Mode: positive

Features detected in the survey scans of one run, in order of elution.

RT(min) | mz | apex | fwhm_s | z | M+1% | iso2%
18.98 | 144.961 | 5.5e0 | 5 | - | - | -
18.98 | 118.945 | 4.3e1 | 6 | - | - | -
18.99 | 187.965 | 5.1e0 | 4 | - | - | -
18.99 | 151.954 | 5.1e0 | 5 | - | - | -
19.00 | 142.964 | 2.4e1 | 5 | - | - | -
19.00 | 146.939 | 2.3e1 | 8 | - | - | -
19.00 | 154.969 | 8.1e0 | 3 | - | - | -
19.02 | 163.941 | 2.1e1 | 7 | - | - | -
19.03 | 186.960 | 3.7e1 | 12 | - | - | -
19.03 | 236.954 | 6.9e0 | 5 | - | - | -
19.03 | 107.948 | 1.7e1 | 5 | - | - | -
19.03 | 304.899 | 5.1e0 | 4 | - | - | -
19.03 | 218.870 | 4.1e0 | 6 | - | - | -
19.06 | 262.859 | 1.3e1 | 6 | - | - | -
19.06 | 275.886 | 9.4e0 | 4 | - | - | -
19.06 | 136.955 | 3.0e0 | 3 | - | - | -
19.07 | 100.936 | 1.1e1 | 4 | - | - | -
19.07 | 213.934 | 2.4e0 | 4 | - | - | -
19.08 | 287.886 | 6.1e0 | 5 | - | - | -
19.09 | 145.926 | 3.1e1 | 5 | - | - | -
19.09 | 146.940 | 2.5e1 | 8 | - | - | -
19.09 | 217.865 | 6.1e0 | 4 | - | - | -
19.09 | 236.936 | 3.8e0 | 4 | - | - | -
19.09 | 105.934 | 3.0e0 | 6 | - | - | -
19.10 | 114.970 | 1.1e1 | 5 | - | - | -
19.11 | 131.972 | 3.0e0 | 4 | - | - | -
19.12 | 297.085 | 6.1e0 | 6 | - | - | -
19.13 | 184.994 | 7.1e0 | 3 | - | - | -
19.13 | 101.969 | 6.1e0 | 8 | - | - | -
19.14 | 100.931 | 1.0e1 | 5 | - | - | -
19.14 | 136.952 | 5.1e0 | 5 | - | - | -
19.14 | 164.936 | 3.0e0 | 5 | - | - | -
19.17 | 453.790 | 1.0e1 | 4 | - | - | -
19.19 | 117.937 | 4.1e1 | 17 | - | - | -
19.19 | 107.953 | 2.2e1 | 19 | - | - | -
19.20 | 263.869 | 1.9e1 | 6 | - | - | -
19.20 | 115.968 | 5.1e0 | 4 | - | - | -
19.20 | 138.969 | 3.0e0 | 4 | - | - | -
19.20 | 135.946 | 3.9e1 | 38 | - | - | -
19.20 | 112.959 | 8.1e0 | 6 | - | - | -
19.21 | 100.932 | 1.3e1 | 4 | - | - | -
19.22 | 146.937 | 1.9e1 | 10 | - | - | -
19.22 | 142.966 | 1.6e1 | 6 | - | - | -
19.23 | 163.943 | 2.2e1 | 13 | - | - | -
19.24 | 471.798 | 3.0e0 | 6 | - | - | -
19.25 | 114.966 | 1.1e1 | 3 | - | - | -
19.25 | 137.970 | 6.1e0 | 5 | - | - | -
19.25 | 111.970 | 5.1e0 | 3 | - | - | -
19.26 | 195.921 | 8.1e0 | 4 | - | - | -
19.27 | 143.962 | 3.9e1 | 9 | - | - | -
19.27 | 262.854 | 1.5e1 | 4 | - | - | -
19.27 | 125.972 | 5.1e0 | 5 | - | - | -
19.30 | 187.966 | 4.7e0 | 3 | - | - | -
19.32 | 258.885 | 2.1e1 | 7 | - | - | -
19.33 | 129.946 | 4.1e0 | 5 | - | - | -
19.35 | 156.960 | 7.0e0 | 6 | - | - | -
19.36 | 163.092 | 3.0e0 | 5 | - | - | -
19.36 | 157.032 | 3.0e0 | 6 | - | - | -
19.41 | 195.913 | 5.1e0 | 5 | - | - | -
19.41 | 116.946 | 3.0e0 | 5 | - | - | -
19.43 | 126.960 | 4.1e0 | 4 | - | - | -
